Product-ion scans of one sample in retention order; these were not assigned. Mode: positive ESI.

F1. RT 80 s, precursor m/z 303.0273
x=190.004 y=5 / x=190.988 y=32 / x=200.973 y=12 /
x=218.959 y=5 / x=218.983 y=100 / x=233.010 y=35

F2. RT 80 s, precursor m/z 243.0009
x=136.996 y=10 / x=154.011 y=5 / x=155.007 y=10 /
x=163.994 y=7 / x=164.991 y=23 / x=190.988 y=5 /
x=191.989 y=32 / x=192.986 y=100 / x=219.984 y=22 /
x=220.981 y=95

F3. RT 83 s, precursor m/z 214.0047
x=134.999 y=6 / x=153.009 y=21 / x=162.993 y=93 /
x=190.988 y=100 / x=193.946 y=10 / x=204.038 y=5

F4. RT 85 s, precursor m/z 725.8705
x=218.983 y=51 / x=314.953 y=19 / x=332.964 y=75 /
x=333.964 y=30 / x=334.962 y=35 / x=372.944 y=100 /
x=373.945 y=60 / x=374.943 y=76 / x=428.934 y=19 /
x=429.935 y=17 / x=430.933 y=20 / x=468.914 y=45 /
x=469.915 y=32 / x=470.913 y=73

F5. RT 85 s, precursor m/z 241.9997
x=134.999 y=11 / x=153.010 y=12 / x=162.994 y=29 /
x=190.989 y=100 / x=218.984 y=94

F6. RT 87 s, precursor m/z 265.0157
x=134.999 y=10 / x=153.010 y=4 / x=162.994 y=18 /
x=172.978 y=10 / x=190.989 y=73 / x=200.973 y=18 /
x=218.984 y=100

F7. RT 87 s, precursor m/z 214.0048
x=90.942 y=5 / x=134.998 y=15 / x=153.009 y=9 /
x=162.993 y=99 / x=165.951 y=17 / x=172.978 y=11 /
x=175.936 y=14 / x=190.988 y=100 / x=193.946 y=58

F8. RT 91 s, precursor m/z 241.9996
x=134.998 y=11 / x=153.009 y=13 / x=162.993 y=29 /
x=190.988 y=100 / x=218.983 y=92

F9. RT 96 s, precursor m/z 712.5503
x=196.868 y=8 / x=212.842 y=100 / x=214.840 y=11 /
x=370.748 y=88 / x=386.722 y=39 / x=544.629 y=9

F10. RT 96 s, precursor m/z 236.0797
x=149.011 y=28 / x=162.043 y=100 / x=177.066 y=19

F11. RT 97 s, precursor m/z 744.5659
x=122.924 y=24 / x=206.885 y=11 / x=212.842 y=100 /
x=231.987 y=9 / x=251.032 y=6 / x=298.886 y=6 /
x=354.774 y=10 / x=356.770 y=13 / x=370.747 y=12 /
x=372.745 y=14 / x=388.718 y=9 / x=408.936 y=9 /
x=440.733 y=6 / x=454.715 y=7

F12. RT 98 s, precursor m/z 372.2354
x=95.060 y=36 / x=154.134 y=100 / x=175.119 y=6 /
x=198.124 y=74

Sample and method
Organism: Sorghum bicolor
MS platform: Orbitrap Fusion
Run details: material: root; strain: accession PI29; method: HSS T3 reversed-phase LC, positive ESI, Orbitrap Fusion
Dataset: Sorghum Root Metabolomics
Repository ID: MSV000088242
